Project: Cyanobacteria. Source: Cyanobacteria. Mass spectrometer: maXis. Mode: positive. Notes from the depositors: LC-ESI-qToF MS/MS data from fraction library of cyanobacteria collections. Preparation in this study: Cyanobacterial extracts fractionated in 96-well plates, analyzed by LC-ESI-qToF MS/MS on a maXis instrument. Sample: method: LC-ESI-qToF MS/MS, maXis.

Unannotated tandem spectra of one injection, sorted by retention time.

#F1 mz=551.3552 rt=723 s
Peak m/z | 121.9457 | 130.1701 | 158.9627 | 175.0329 | 199.0947 | 214.1140 | 226.9405 | 228.2458 | 243.1116 | 254.2338 | 257.2575 | 266.2831 | 270.3092 | 282.3213 | 284.2942 | 296.2943 | 299.3065 | 299.6888 | 375.1949 | 425.2020 | 464.5188 | 482.2638 | 503.2532 | 504.3186 | 509.5660 | 513.4191 | 519.4163 | 536.9434 | 547.8267 | 548.3552 | 548.5521 | 548.8427 | 549.3439 | 549.4731 | 549.5422 | 551.3525
rel. int. | 9 | 8 | 15 | 10 | 11 | 9 | 13 | 10 | 8 | 9 | 10 | 8 | 8 | 9 | 10 | 10 | 10 | 10 | 11 | 9 | 14 | 9 | 11 | 9 | 8 | 8 | 8 | 8 | 9 | 8 | 11 | 10 | 10 | 10 | 8 | 100

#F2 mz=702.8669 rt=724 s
Peak m/z | 90.9878 | 129.9945 | 135.0141 | 137.1268 | 140.0604 | 155.0427 | 158.9778 | 160.9820 | 226.9686 | 230.1628 | 271.0974 | 294.9594 | 316.2613 | 360.9937 | 362.9545 | 401.9660 | 417.2992 | 418.2756 | 430.9469 | 431.9473 | 495.3029 | 498.8869 | 498.9395 | 511.3702 | 553.0872 | 566.9295 | 568.9504 | 570.3518 | 575.4158 | 634.9326 | 635.9266 | 644.4713 | 685.0896 | 699.4731 | 699.6307 | 700.9655
rel. int. | 7 | 15 | 7 | 9 | 8 | 8 | 33 | 8 | 100 | 8 | 7 | 16 | 8 | 11 | 36 | 11 | 8 | 7 | 65 | 10 | 7 | 8 | 41 | 9 | 8 | 23 | 7 | 9 | 10 | 12 | 8 | 7 | 7 | 12 | 7 | 7

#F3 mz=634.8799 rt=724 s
Peak m/z | 90.9840 | 107.0981 | 130.0013 | 144.0886 | 158.9455 | 158.9765 | 165.0249 | 168.0609 | 173.0907 | 226.9685 | 227.9677 | 228.9727 | 265.9887 | 292.9873 | 294.9553 | 311.3217 | 362.9526 | 372.1819 | 401.9738 | 419.2531 | 430.9473 | 432.9421 | 459.1527 | 463.1705 | 463.8132 | 498.9406 | 513.2938 | 565.2581 | 566.9345 | 569.3559 | 569.5323 | 570.5444 | 571.3409 | 598.9361 | 617.4629 | 632.4872
rel. int. | 8 | 10 | 8 | 8 | 10 | 52 | 8 | 8 | 9 | 100 | 16 | 9 | 9 | 8 | 14 | 8 | 74 | 8 | 14 | 9 | 58 | 9 | 8 | 9 | 9 | 24 | 8 | 8 | 8 | 24 | 15 | 10 | 8 | 8 | 8 | 22

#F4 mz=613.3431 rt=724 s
Peak m/z | 108.0932 | 126.0357 | 209.0561 | 226.9569 | 239.1167 | 252.8979 | 255.1756 | 258.9860 | 270.1512 | 316.9908 | 320.9080 | 355.0959 | 356.0943 | 362.3298 | 372.1396 | 405.2549 | 410.8878 | 423.3015 | 482.2139 | 486.4452 | 492.5894 | 494.5958 | 521.6154 | 529.3672 | 557.3409 | 557.8109 | 566.9393 | 578.4037 | 580.2816 | 609.7118 | 610.3934 | 610.6904 | 610.9540 | 611.3182 | 611.3665 | 611.4227
rel. int. | 76 | 65 | 65 | 76 | 76 | 62 | 62 | 64 | 67 | 62 | 89 | 61 | 86 | 68 | 76 | 67 | 67 | 62 | 59 | 56 | 59 | 61 | 61 | 76 | 76 | 62 | 56 | 62 | 61 | 71 | 58 | 68 | 67 | 92 | 71 | 100

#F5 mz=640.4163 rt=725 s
Peak m/z | 122.1095 | 158.9740 | 186.1405 | 226.9702 | 265.9866 | 283.2837 | 291.2524 | 294.9671 | 297.9962 | 304.9977 | 371.1980 | 388.2569 | 401.9731 | 402.2845 | 430.9276 | 431.0103 | 432.8842 | 435.9539 | 453.2564 | 469.9674 | 476.1361 | 489.2588 | 498.9566 | 500.9503 | 535.6457 | 539.7903 | 555.0175 | 555.3223 | 556.2795 | 557.3080 | 569.3545 | 596.5711 | 601.3936 | 636.7737 | 637.4236 | 638.4046
rel. int. | 90 | 62 | 85 | 84 | 100 | 60 | 53 | 71 | 56 | 63 | 88 | 52 | 78 | 70 | 53 | 52 | 51 | 55 | 59 | 52 | 70 | 53 | 56 | 55 | 58 | 77 | 51 | 51 | 58 | 62 | 96 | 52 | 64 | 62 | 70 | 74

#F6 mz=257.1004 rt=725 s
Peak m/z | 187.0724 | 207.0101 | 234.9837 | 239.1791 | 244.1326 | 255.2117
rel. int. | 77 | 98 | 71 | 68 | 62 | 100

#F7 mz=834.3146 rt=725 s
Peak m/z | 173.0945 | 182.1520 | 219.1680 | 226.9684 | 244.1792 | 263.1806 | 265.9845 | 294.9589 | 301.0146 | 346.3936 | 349.3038 | 362.1417 | 362.9547 | 414.3136 | 430.9470 | 447.9262 | 489.3706 | 499.9547 | 514.6900 | 539.3900 | 566.9427 | 571.1003 | 595.4314 | 605.0278 | 612.5562 | 626.4318 | 634.9371 | 702.9202 | 744.8610 | 751.5519 | 770.9014 | 771.5731 | 798.1016 | 803.6440 | 823.8621 | 832.5275
rel. int. | 9 | 8 | 10 | 100 | 9 | 10 | 9 | 11 | 10 | 9 | 9 | 9 | 54 | 9 | 45 | 14 | 10 | 9 | 9 | 11 | 16 | 9 | 10 | 10 | 9 | 11 | 12 | 26 | 8 | 8 | 24 | 12 | 9 | 9 | 9 | 12

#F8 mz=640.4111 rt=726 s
Peak m/z | 107.0820 | 126.0674 | 129.9972 | 158.9718 | 162.9533 | 178.0812 | 182.8780 | 187.0656 | 190.1132 | 200.1183 | 226.9761 | 228.9664 | 237.0078 | 243.1384 | 265.9907 | 283.2817 | 294.9574 | 301.0181 | 356.2195 | 371.1943 | 388.2708 | 389.2700 | 437.0949 | 439.1947 | 484.6882 | 500.9966 | 509.7350 | 569.3591 | 582.1022 | 589.5064 | 592.3401 | 626.5045 | 627.5931 | 637.6302 | 637.6754 | 638.4259
rel. int. | 47 | 42 | 50 | 67 | 54 | 38 | 36 | 49 | 51 | 47 | 60 | 41 | 40 | 43 | 41 | 48 | 42 | 76 | 38 | 39 | 39 | 48 | 37 | 39 | 44 | 53 | 37 | 100 | 43 | 42 | 45 | 89 | 41 | 39 | 39 | 37

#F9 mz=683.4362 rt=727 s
Peak m/z | 91.0568 | 158.9635 | 160.1174 | 226.9532 | 226.9889 | 243.1160 | 247.0011 | 257.1694 | 261.1198 | 283.2462 | 292.9650 | 298.2862 | 301.1266 | 311.2910 | 313.2641 | 340.1050 | 356.2062 | 357.7216 | 362.9216 | 401.3120 | 449.9568 | 461.0132 | 494.5759 | 496.2903 | 511.8895 | 524.3976 | 540.9150 | 556.6174 | 565.2482 | 585.3978 | 597.3214 | 614.3555 | 617.8683 | 659.4181 | 680.4018 | 683.4333
rel. int. | 4 | 7 | 4 | 12 | 4 | 5 | 4 | 6 | 4 | 5 | 5 | 5 | 4 | 4 | 4 | 4 | 4 | 5 | 4 | 4 | 4 | 4 | 5 | 4 | 5 | 4 | 4 | 4 | 4 | 4 | 4 | 4 | 4 | 4 | 4 | 100

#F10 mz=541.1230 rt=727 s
Peak m/z | 108.0767 | 185.0797 | 226.9469 | 231.0825 | 255.2802 | 256.8727 | 265.9642 | 268.9653 | 273.0530 | 282.0552 | 282.3225 | 283.0252 | 283.0492 | 304.1375 | 309.7024 | 326.9514 | 327.1962 | 375.1042 | 401.9295 | 437.2890 | 440.2239 | 458.9450 | 467.2476 | 470.3114 | 472.2816 | 472.8225 | 505.1036 | 507.1095 | 507.3091 | 537.5984 | 538.5972 | 539.2483 | 539.3013 | 539.4256 | 539.5859 | 541.1196
rel. int. | 7 | 10 | 8 | 9 | 8 | 8 | 14 | 12 | 9 | 9 | 8 | 8 | 9 | 8 | 9 | 8 | 8 | 8 | 9 | 8 | 8 | 9 | 8 | 8 | 8 | 9 | 15 | 8 | 10 | 13 | 12 | 9 | 15 | 10 | 26 | 100

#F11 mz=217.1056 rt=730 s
Peak m/z | 140.1135 | 171.0987 | 215.1282 | 217.1037
rel. int. | 4 | 4 | 10 | 100

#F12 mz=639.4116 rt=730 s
Peak m/z | 121.9069 | 158.9636 | 171.0675 | 177.1097 | 187.0564 | 199.0959 | 215.0833 | 226.9496 | 231.0099 | 264.2750 | 265.9633 | 283.2669 | 284.2524 | 290.3041 | 291.1966 | 295.1941 | 312.9124 | 362.9226 | 375.1972 | 401.9521 | 404.9161 | 432.9097 | 458.9478 | 460.2876 | 469.9236 | 498.9014 | 569.3236 | 570.4755 | 596.5167 | 612.2619 | 636.4600 | 636.5855 | 636.9622 | 637.5135 | 637.8516 | 639.4095
rel. int. | 7 | 10 | 6 | 6 | 6 | 6 | 6 | 8 | 6 | 8 | 7 | 6 | 6 | 7 | 6 | 6 | 7 | 10 | 8 | 8 | 7 | 6 | 6 | 7 | 7 | 6 | 8 | 6 | 7 | 6 | 6 | 6 | 6 | 6 | 7 | 100
